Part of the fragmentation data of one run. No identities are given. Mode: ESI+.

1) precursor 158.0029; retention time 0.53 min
mz,intensity
78.9972,10
88.9685,3
90.9477,4
97.0077,41
106.9920,45
107.9504,3
125.0025,100
125.9610,4
128.9507,17
135.9453,9
146.9613,13
148.0186,2
153.9559,7

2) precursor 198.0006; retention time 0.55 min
mz,intensity
78.9972,3
97.0077,15
106.9920,43
115.9641,3
125.0026,100
156.9745,5
158.0030,47
174.9850,68
175.9851,6
176.0134,29
179.9904,3
198.0009,24

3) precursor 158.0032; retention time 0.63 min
mz,intensity
78.9972,10
97.0076,40
106.9919,46
125.0024,100

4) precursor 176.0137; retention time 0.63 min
mz,intensity
78.9972,5
94.8998,4
97.0077,24
106.9920,42
125.0026,100
130.0079,2
135.9264,8
148.0186,4
152.9381,2
153.9370,27
158.0030,23
160.0758,5
171.9476,4
176.0135,15

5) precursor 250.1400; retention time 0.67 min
mz,intensity
88.0394,6
146.0601,21
178.9712,30
194.9661,9
208.9550,4
208.9818,9
215.1185,4
222.9613,100
226.9214,4
232.1332,3
233.0923,6
233.1285,10
240.9716,19
250.1439,48

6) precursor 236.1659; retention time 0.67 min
mz,intensity
139.0421,13
177.0540,3
178.9712,39
192.1025,2
194.9660,16
204.1410,10
218.1177,6
219.1134,9
219.1489,8
222.9613,100
236.1654,82

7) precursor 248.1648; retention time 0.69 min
mz,intensity
166.8665,6
184.9372,9
202.9477,8
203.1201,3
212.9318,3
217.0977,6
217.1339,3
224.9274,14
230.1177,4
230.8983,3
231.1132,31
231.1476,6
234.9306,4
248.1645,100

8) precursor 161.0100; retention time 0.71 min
mz,intensity
78.9973,10
93.0128,4
97.0077,44
102.0130,5
111.0233,49
120.0237,49
121.0077,7
122.0193,6
130.0080,21
134.0393,8
137.9898,100
138.0341,13
139.0184,12
148.0186,30

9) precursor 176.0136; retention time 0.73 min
mz,intensity
78.9972,5
97.0077,26
106.9920,41
111.0233,3
120.0235,2
125.0025,100
130.0078,3
135.9264,3
137.0389,9
148.0185,4
153.9370,9
154.0024,3
158.0029,23
176.0134,14

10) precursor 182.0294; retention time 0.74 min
mz,intensity
90.9478,8
97.0077,16
112.9667,8
113.9638,100
116.9662,14
130.9821,16
131.9743,45
141.9211,12
141.9587,20
144.9976,13
159.0133,88
159.9318,9
159.9693,23
160.0139,11

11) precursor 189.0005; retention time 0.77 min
mz,intensity
97.0077,19
106.9920,45
111.0233,18
121.0076,14
121.9659,6
125.0026,100
139.0182,29
149.0028,6
158.0030,41
158.9901,6
170.9900,8
174.9850,23
176.0134,25
189.0006,74

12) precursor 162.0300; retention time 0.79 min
mz,intensity
78.9972,13
97.0077,68
111.0233,100
120.0236,40
121.0076,14
122.0192,24
128.9507,13
130.0079,39
134.0392,11
139.0181,25
139.0344,10
139.9866,51
146.9613,10
148.0185,59

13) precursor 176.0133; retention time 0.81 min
mz,intensity
78.9972,6
97.0077,28
106.9920,43
125.0026,100
128.9507,3
137.0389,12
146.9613,2
148.0185,4
153.9370,4
158.0030,22
176.0135,15

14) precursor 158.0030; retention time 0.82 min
mz,intensity
78.9972,10
97.0076,41
106.9919,46
125.0025,100

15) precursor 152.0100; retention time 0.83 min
mz,intensity
78.9972,8
93.0127,8
97.0077,46
111.0233,100
113.0190,9
120.0236,21
121.0077,12
125.0026,14
125.0389,31
128.9894,23
137.9897,37
138.0339,8
139.0181,22
139.0343,9

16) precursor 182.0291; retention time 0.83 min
mz,intensity
90.9477,9
97.0077,18
113.9638,100
116.9662,14
125.0026,7
130.9819,17
131.9742,44
141.9586,19
142.9688,9
144.9976,13
156.9976,7
159.0133,99
159.9693,21
160.0137,13

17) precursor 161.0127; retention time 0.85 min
mz,intensity
84.9599,88
97.0077,62
102.9703,21
111.0233,100
116.9719,16
117.9798,18
120.0237,29
121.0077,14
122.0193,21
130.0080,42
137.9897,12
139.0182,26
139.0345,13
148.0186,58

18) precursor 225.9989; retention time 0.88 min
mz,intensity
137.0390,8
155.0052,34
174.9852,19
175.9849,7
181.0209,13
184.9695,100
185.9694,37
186.9660,16
186.9781,8
194.9662,23
203.0159,6
208.9557,11
208.9813,7
212.9633,11

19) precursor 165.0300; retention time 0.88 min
mz,intensity
78.9973,14
97.0077,87
106.9920,9
111.0234,2
120.0237,2
125.0026,21
133.0076,4
135.0233,4
137.0389,11
147.0233,45
148.0181,2
148.0269,2
151.0182,3
165.0340,100

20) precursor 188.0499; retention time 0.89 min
mz,intensity
78.9972,13
97.0077,73
106.9920,10
120.0236,13
125.0026,22
130.0080,21
137.0389,10
147.0233,42
148.0184,34
158.9902,8
165.0340,100
166.0384,6
170.9901,14
174.9850,31

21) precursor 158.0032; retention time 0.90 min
mz,intensity
78.9971,12
97.0075,41
106.9918,55
125.0023,100
158.0027,2

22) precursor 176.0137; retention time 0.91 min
mz,intensity
78.9972,5
97.0076,24
106.9919,43
125.0025,100
130.0078,2
148.0184,4
158.0029,24
176.0134,14

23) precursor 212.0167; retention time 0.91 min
mz,intensity
158.9901,9
163.0869,5
168.9746,6
170.9902,11
174.9850,38
184.9373,7
184.9690,9
189.0006,100
190.0007,7
194.0063,4
194.9662,59
198.0011,11
202.9476,4
212.0167,18

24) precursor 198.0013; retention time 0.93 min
mz,intensity
78.9972,4
97.0077,15
106.9920,46
125.0026,100
156.9745,6
158.0030,52
168.9745,3
174.9850,86
175.9850,6
176.0135,31
179.9904,3
184.9693,5
198.0009,28

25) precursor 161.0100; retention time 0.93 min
mz,intensity
78.9972,7
84.9599,16
97.0077,39
111.0234,23
117.9799,5
120.0237,45
122.0193,7
125.0027,6
130.0080,11
137.9898,100
138.0342,64
139.0181,7
139.0295,17
148.0186,16

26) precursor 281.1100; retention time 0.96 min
mz,intensity
178.9714,14
194.9666,23
212.9325,68
222.9612,100
230.9427,11
234.9518,48
235.9923,16
237.1237,9
240.9265,36
240.9727,33
257.9672,35
258.9374,24
263.1021,10
281.1136,43

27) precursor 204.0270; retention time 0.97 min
mz,intensity
106.9917,3
125.0026,6
128.9509,7
146.9614,5
153.0158,6
158.0034,3
163.9403,5
171.0265,14
173.0057,6
180.9604,4
181.0109,100
181.9515,3
182.0122,9
182.9901,18

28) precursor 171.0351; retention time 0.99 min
mz,intensity
78.9973,11
89.0710,12
89.9399,6
97.0077,81
107.9504,9
120.0237,43
121.0076,6
125.0026,11
125.9611,10
130.0080,60
130.9665,19
139.0182,10
148.0186,100
148.9771,42

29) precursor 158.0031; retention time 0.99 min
mz,intensity
78.9972,14
97.0076,39
106.9919,57
125.0024,100
158.0028,2

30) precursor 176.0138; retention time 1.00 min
mz,intensity
78.9972,6
97.0076,24
106.9919,45
125.0025,100
128.9506,3
130.0078,2
146.9612,2
148.0184,4
153.0156,2
158.0029,24
171.0263,7
176.0133,15

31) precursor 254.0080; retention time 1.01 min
mz,intensity
84.9599,5
125.0026,3
186.9242,3
194.9668,7
195.1130,18
212.9310,14
213.9227,18
214.9724,5
230.9932,100
231.9191,12
231.9930,16
232.9731,10
235.9927,7
254.0049,8

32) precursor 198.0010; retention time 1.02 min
mz,intensity
78.9972,4
97.0076,14
106.9920,45
125.0025,100
148.0184,2
156.9744,7
158.0029,51
174.9849,92
175.9848,6
176.0134,31
179.9902,4
198.0008,31

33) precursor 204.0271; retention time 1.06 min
mz,intensity
106.9924,3
125.0023,5
128.9507,6
146.9616,3
153.0159,6
163.9403,8
171.0266,14
173.0062,4
180.9602,4
181.0108,100
181.9510,7
182.0114,9
182.9899,17
204.0268,4

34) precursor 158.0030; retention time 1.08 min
mz,intensity
78.9972,15
97.0076,40
106.9919,57
125.0024,100
128.9505,2
158.0029,2

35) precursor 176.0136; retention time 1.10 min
mz,intensity
78.9972,6
97.0076,24
106.9920,44
125.0025,100
128.9507,4
130.0079,2
146.9613,3
148.0185,4
158.0030,24
176.0134,14

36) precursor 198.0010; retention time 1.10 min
mz,intensity
78.9972,4
97.0076,13
106.9920,42
125.0025,91
156.9745,7
158.0029,45
174.9850,100
175.9847,6
176.0134,28
179.9901,4
198.0008,34

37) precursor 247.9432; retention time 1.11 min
mz,intensity
178.9712,28
194.9661,3
208.9557,5
222.9613,100
226.9225,4
240.9716,21

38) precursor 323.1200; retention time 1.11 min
mz,intensity
244.9489,12
261.1248,10
272.9429,47
277.1181,12
278.1051,13
279.1346,15
294.9310,47
300.9496,46
305.1119,24
305.1464,18
306.1010,28
306.1434,12
307.1259,10
323.1236,100

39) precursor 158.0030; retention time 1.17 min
mz,intensity
78.9971,14
97.0076,40
106.9918,55
125.0024,100
128.9505,2
158.0028,2

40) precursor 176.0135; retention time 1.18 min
mz,intensity
78.9972,5
97.0076,23
106.9919,43
125.0025,100
128.9506,4
130.0078,2
146.9613,3
148.0185,4
158.0029,24
176.0134,14

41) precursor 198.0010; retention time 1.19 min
mz,intensity
78.9971,3
97.0076,10
106.9919,35
125.0025,77
156.9744,8
158.0029,40
174.9849,100
175.9846,7
176.0133,25
179.9901,4
198.0007,33

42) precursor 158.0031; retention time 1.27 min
mz,intensity
78.9972,13
97.0076,39
106.9919,53
125.0024,100
128.9505,3
158.0028,2

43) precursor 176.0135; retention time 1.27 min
mz,intensity
78.9972,6
97.0077,24
106.9920,43
125.0025,100
128.9507,4
130.0079,2
146.9613,3
148.0185,4
158.0029,25
176.0134,16

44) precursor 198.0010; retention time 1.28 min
mz,intensity
78.9972,3
97.0076,10
106.9920,32
125.0025,69
156.9744,7
158.0030,34
174.9850,100
175.9846,7
176.0133,21
179.9903,4
198.0009,35

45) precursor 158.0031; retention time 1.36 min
mz,intensity
78.9972,12
97.0076,38
106.9919,52
125.0024,100
128.9505,3

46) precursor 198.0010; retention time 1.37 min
mz,intensity
78.9972,3
97.0077,9
106.9920,29
125.0025,63
156.9745,7
158.0030,30
174.9850,100
175.9846,6
176.0134,19
179.9901,4
198.0009,34

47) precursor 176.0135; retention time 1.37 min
mz,intensity
78.9972,5
97.0076,23
106.9920,43
125.0025,100
128.9506,4
130.0079,2
146.9613,3
148.0184,4
158.0029,24
176.0134,15

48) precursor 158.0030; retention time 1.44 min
mz,intensity
78.9972,13
97.0076,40
106.9919,52
125.0024,100
128.9506,3
158.0028,2

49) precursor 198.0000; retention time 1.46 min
mz,intensity
78.9972,2
97.0077,9
106.9920,29
125.0026,62
156.9745,7
158.0030,32
174.9850,100
175.9846,7
176.0134,19
179.9902,4
198.0009,35

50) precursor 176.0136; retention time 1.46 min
mz,intensity
78.9972,6
97.0077,23
106.9920,44
125.0025,100
128.9507,4
130.0079,2
135.9453,2
146.9613,3
148.0185,4
158.0030,23
176.0134,16

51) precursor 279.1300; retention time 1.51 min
mz,intensity
84.9595,5
119.0854,6
149.0237,27
183.9255,28
185.9404,27
211.9196,23
233.9774,5
234.1121,6
244.9358,7
251.9147,100
256.9060,6
261.1251,6
262.1078,6
269.9255,5

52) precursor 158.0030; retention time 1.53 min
mz,intensity
78.9972,13
97.0076,41
106.9919,53
125.0025,100
128.9506,3
158.0029,2

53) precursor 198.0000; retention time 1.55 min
mz,intensity
78.9972,3
97.0076,9
106.9920,29
125.0025,63
156.9745,7
158.0030,31
174.9850,100
175.9846,7
176.0133,19
179.9902,4
198.0008,33

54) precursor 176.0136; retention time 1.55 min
mz,intensity
78.9972,6
97.0077,23
106.9920,43
125.0025,100
128.9507,5
130.0079,2
135.9453,2
146.9613,4
148.0185,4
158.0029,25
176.0134,15

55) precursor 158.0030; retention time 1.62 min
mz,intensity
78.9972,12
97.0076,40
106.9919,50
125.0024,100
128.9505,3

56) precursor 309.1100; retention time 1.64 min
mz,intensity
179.0843,9
246.1114,4
258.9360,18
265.1185,9
268.9224,18
280.8974,14
286.9012,5
286.9318,100
291.0975,13
291.1330,12
292.0804,6
292.1211,5
304.9414,9
309.1067,24

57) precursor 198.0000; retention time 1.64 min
mz,intensity
78.9973,2
97.0077,9
106.9920,27
125.0026,64
156.9745,7
158.0031,32
174.9850,100
175.9846,7
176.0134,21
179.9903,4
198.0009,35

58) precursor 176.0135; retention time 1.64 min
mz,intensity
78.9972,5
97.0077,23
106.9920,43
125.0025,100
128.9507,5
130.0078,2
135.9453,2
146.9614,4
148.0185,4
158.0030,24
176.0135,15

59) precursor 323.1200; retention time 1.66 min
mz,intensity
204.1025,8
216.1028,10
261.1243,8
272.9434,8
277.1182,24
278.1027,9
279.1031,7
279.1339,25
294.9306,12
305.1111,27
305.1451,8
306.0979,12
306.1393,10
323.1228,100

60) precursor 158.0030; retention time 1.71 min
mz,intensity
78.9971,11
97.0076,41
106.9919,50
125.0024,100
128.9505,3

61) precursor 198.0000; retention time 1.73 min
mz,intensity
78.9972,2
97.0077,10
106.9920,30
125.0025,68
156.9744,7
158.0030,36
174.9850,100
175.9845,7
176.0134,21
179.9904,4
198.0008,35

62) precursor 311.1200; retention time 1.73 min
mz,intensity
136.0757,7
204.1011,8
248.0921,20
260.9331,25
266.1013,7
267.1323,30
270.9177,19
287.9326,9
288.9277,100
293.1127,28
293.1466,6
294.0974,28
306.9385,7
311.1219,40

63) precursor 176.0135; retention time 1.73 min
mz,intensity
78.9972,5
97.0077,24
106.9920,44
125.0026,100
128.9507,5
130.0079,2
135.9453,2
146.9614,3
148.0185,4
158.0030,23
176.0135,14

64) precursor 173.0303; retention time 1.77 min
mz,intensity
90.9032,3
97.0076,3
99.0033,11
115.0755,3
122.0193,59
128.0706,6
132.0036,19
132.0656,4
149.9403,4
150.0142,100
151.0181,6
173.0302,2

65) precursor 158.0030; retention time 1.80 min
mz,intensity
78.9972,12
97.0076,41
106.9919,49
125.0024,100
128.9505,3
148.0184,2

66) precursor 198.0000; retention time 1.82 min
mz,intensity
78.9972,3
97.0077,10
106.9920,33
125.0025,72
156.9745,7
158.0030,36
174.9850,100
175.9845,6
176.0133,22
179.9902,4
198.0008,35

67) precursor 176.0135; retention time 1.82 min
mz,intensity
78.9972,5
97.0076,23
106.9920,43
125.0026,100
128.9507,5
130.0079,2
135.9453,3
146.9614,4
148.0185,3
158.0030,24
176.0134,14

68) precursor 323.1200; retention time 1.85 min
mz,intensity
189.0906,9
232.0967,8
263.1033,10
277.1177,27
278.1040,7
279.1330,30
287.1026,7
288.0850,9
294.9300,23
305.0763,8
305.1115,32
306.0984,34
307.1296,22
323.1227,100

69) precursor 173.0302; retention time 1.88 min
mz,intensity
97.0076,4
99.0033,12
122.0193,61
132.0036,21
149.9405,4
150.0142,100
151.0180,5

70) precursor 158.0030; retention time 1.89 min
mz,intensity
78.9972,10
97.0076,41
106.9919,48
125.0024,100
128.9505,3
148.0184,2

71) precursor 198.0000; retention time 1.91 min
mz,intensity
78.9972,3
97.0076,11
106.9919,36
125.0024,80
156.9743,7
158.0028,40
174.9848,100
175.9844,6
176.0132,26
179.9901,4
198.0007,33

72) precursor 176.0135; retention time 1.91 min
mz,intensity
78.9972,5
97.0076,23
106.9919,43
125.0024,100
128.9506,5
130.0078,2
135.9452,2
146.9612,3
148.0184,3
158.0028,24
176.0133,15

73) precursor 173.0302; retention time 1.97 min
mz,intensity
97.0076,3
99.0033,11
122.0192,60
132.0036,20
149.9405,4
150.0142,100
151.0181,5
173.0300,2

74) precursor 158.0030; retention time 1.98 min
mz,intensity
78.9971,11
97.0075,41
106.9918,48
125.0024,100
128.9505,3

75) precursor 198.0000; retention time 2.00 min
mz,intensity
78.9971,3
97.0076,13
106.9919,41
125.0025,89
156.9744,7
158.0029,48
166.0861,2
174.9849,100
175.9845,6
176.0133,30
179.9902,4
198.0007,36

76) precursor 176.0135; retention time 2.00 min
mz,intensity
78.9972,5
97.0076,23
106.9919,42
125.0025,100
128.9506,5
146.9613,3
148.0185,4
158.0029,24
160.0758,3
176.0134,15

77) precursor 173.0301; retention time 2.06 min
mz,intensity
97.0076,3
99.0033,11
122.0192,60
132.0036,21
149.9404,3
150.0142,100
151.0182,5

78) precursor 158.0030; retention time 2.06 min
mz,intensity
78.9971,11
97.0075,40
106.9918,47
125.0023,100
128.9504,3
148.0182,2

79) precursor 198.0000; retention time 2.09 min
mz,intensity
78.9972,4
97.0076,14
106.9919,47
125.0025,100
148.0184,2
156.9744,7
158.0029,51
166.0861,3
174.9849,95
175.9846,6
176.0133,32
179.9904,3
198.0007,34

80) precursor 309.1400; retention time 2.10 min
mz,intensity
161.0957,5
246.0758,10
258.9359,14
264.0877,12
265.1183,14
268.9218,20
280.8983,11
286.9319,100
291.0969,16
291.1331,21
292.0827,11
292.1201,18
293.1130,15
309.1439,65

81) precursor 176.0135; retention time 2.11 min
mz,intensity
78.9972,5
97.0076,23
106.9919,43
125.0025,100
128.9506,5
130.0078,2
135.9452,2
146.9612,3
148.0183,4
158.0029,24
176.0133,16

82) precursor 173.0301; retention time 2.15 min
mz,intensity
97.0076,3
99.0033,11
104.0084,2
122.0192,59
132.0035,20
149.9403,2
150.0142,100
151.0179,5

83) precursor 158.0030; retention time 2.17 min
mz,intensity
78.9971,11
97.0075,39
106.9918,46
125.0024,100
128.9505,3
148.0183,2

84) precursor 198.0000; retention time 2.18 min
mz,intensity
78.9972,4
97.0076,14
106.9919,46
125.0025,100
148.0185,2
156.9744,6
158.0029,52
174.9849,92
175.9848,6
176.0133,33
179.9903,4
198.0008,30

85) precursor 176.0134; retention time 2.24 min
mz,intensity
78.9971,5
97.0075,23
106.9918,43
125.0024,100
128.9505,4
130.0076,2
146.9611,3
148.0183,4
158.0028,24
176.0132,15

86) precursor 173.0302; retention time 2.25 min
mz,intensity
97.0076,3
99.0032,10
104.0084,2
122.0192,60
132.0035,20
149.9403,2
150.0141,100
151.0179,4
173.0298,2

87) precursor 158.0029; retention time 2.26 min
mz,intensity
78.9971,11
97.0075,42
106.9918,48
125.0023,100
128.9504,3
148.0182,2

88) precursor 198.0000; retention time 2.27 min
mz,intensity
78.9971,4
97.0076,13
106.9919,44
125.0025,100
156.9745,6
158.0029,50
174.9849,90
175.9847,5
176.0133,31
179.9902,3
198.0007,31

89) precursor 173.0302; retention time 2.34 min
mz,intensity
97.0076,3
99.0032,11
122.0192,58
132.0035,19
150.0141,100
151.0179,5

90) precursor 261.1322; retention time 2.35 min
mz,intensity
84.9602,2
86.0965,2
97.0074,1
97.0647,1
126.0549,2
145.1022,1
149.0229,1
205.1225,2
217.0975,1
227.0933,1
237.9075,2
238.9499,2
239.0131,2
261.1306,100

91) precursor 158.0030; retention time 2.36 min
mz,intensity
78.9971,11
97.0075,41
106.9918,47
125.0023,100
128.9505,3
148.0183,2

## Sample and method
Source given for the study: environmental samples
MS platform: Q Exactive
Preparation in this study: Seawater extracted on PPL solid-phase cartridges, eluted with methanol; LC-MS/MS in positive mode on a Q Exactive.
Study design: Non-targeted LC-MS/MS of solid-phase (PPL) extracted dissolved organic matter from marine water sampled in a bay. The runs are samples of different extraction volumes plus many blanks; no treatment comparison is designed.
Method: positive mode
Extract: PPL solid-phase extraction
Material: seawater dissolved organic matter
Study: Marine DOM Hawaii K-Bay Survey
Keywords: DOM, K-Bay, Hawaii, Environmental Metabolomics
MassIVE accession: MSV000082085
